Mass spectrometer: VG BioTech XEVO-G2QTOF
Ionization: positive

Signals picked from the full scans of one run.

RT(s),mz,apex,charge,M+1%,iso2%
296,130.053,5.8e1,-,-,-
296,509.176,4.5e1,-,-,-
302,463.178,1.4e2,-,-,-
303,509.183,9.4e2,1,20,-
303,527.186,6.9e2,-,-,-
303,481.186,9.1e1,-,-,-
309,491.176,5.4e2,1,50,-
314,509.179,1.0e3,-,-,-
315,511.180,9.7e1,-,-,-
315,493.182,2.9e2,-,-,-
315,465.177,4.5e1,-,-,-
316,465.192,1.2e2,-,-,-
317,511.209,1.4e2,-,-,-
319,493.197,3.7e2,-,-,-
321,125.057,4.5e1,-,-,-
324,527.193,1.0e3,-,-,-
326,499.186,1.2e2,-,-,-
330,509.182,2.9e2,-,-,-
330,499.205,9.0e1,-,-,-
330,510.170,4.4e1,-,-,-
331,625.158,3.1e2,1,52,-
331,607.156,1.2e2,-,-,-
334,481.168,4.1e1,-,-,-
334,625.146,1.4e2,-,-,-
341,355.173,4.7e1,-,-,-
341,447.186,4.4e1,-,-,-
342,527.192,5.8e2,1,53,-
342,509.181,1.7e3,-,-,-
342,491.159,2.3e2,-,-,-
344,511.195,4.2e2,-,-,-
344,510.174,2.3e2,-,-,-
344,491.178,2.0e2,-,-,-
345,510.191,1.7e2,-,-,-
345,481.200,2.9e1,-,-,-
352,484.216,2.3e2,-,-,-
354,483.202,1.3e3,1,29,-
363,491.171,1.2e3,-,-,-
397,145.065,1.3e2,-,-,-
397,495.196,8.0e1,-,-,-
398,493.187,9.0e2,-,-,-
398,431.190,1.2e2,-,-,-
399,187.075,1.9e2,-,-,-
399,185.098,3.7e1,-,-,-
430,529.182,1.1e2,-,-,-
463,493.185,6.0e2,1,29,-
463,511.195,2.3e3,1,34,-
463,1022.382,7.0e2,-,-,-
559,104.107,9.0e1,-,-,-
559,520.343,1.2e2,-,-,-
559,521.343,9.3e1,-,-,-
560,520.363,4.7e1,-,-,-
590,496.338,1.4e2,-,-,-
591,184.076,8.2e1,-,-,-
673,593.278,2.4e3,-,-,-
681,661.236,1.2e3,-,-,-
685,608.295,1.4e4,-,-,-
685,607.292,9.7e3,-,-,-
697,765.506,3.8e2,-,-,-
697,764.551,6.6e1,-,-,-
714,338.340,5.4e2,-,-,-
734,106.903,9.5e1,-,-,-
804,97.969,1.8e2,-,-,-
811,141.958,8.3e1,-,-,-
812,141.961,9.6e1,-,-,-
813,100.932,4.0e1,-,-,-
814,142.964,2.8e1,-,-,-
815,97.969,1.8e2,-,-,-
828,97.968,2.5e2,-,-,-
833,141.959,9.2e1,-,-,-
839,97.967,2.3e2,-,-,-
845,141.957,1.3e2,-,-,-
849,97.973,7.8e1,-,-,-
854,141.959,5.9e1,-,-,-
857,141.954,6.7e1,-,-,-
858,97.965,1.1e2,-,-,-
863,141.955,6.6e1,-,-,-
868,97.969,1.3e2,-,-,-
872,141.959,1.3e2,-,-,-
874,141.957,8.2e1,-,-,-
874,96.961,2.3e1,-,-,-
880,97.964,4.0e1,-,-,-
883,97.969,1.4e2,-,-,-
892,97.972,7.4e1,-,-,-
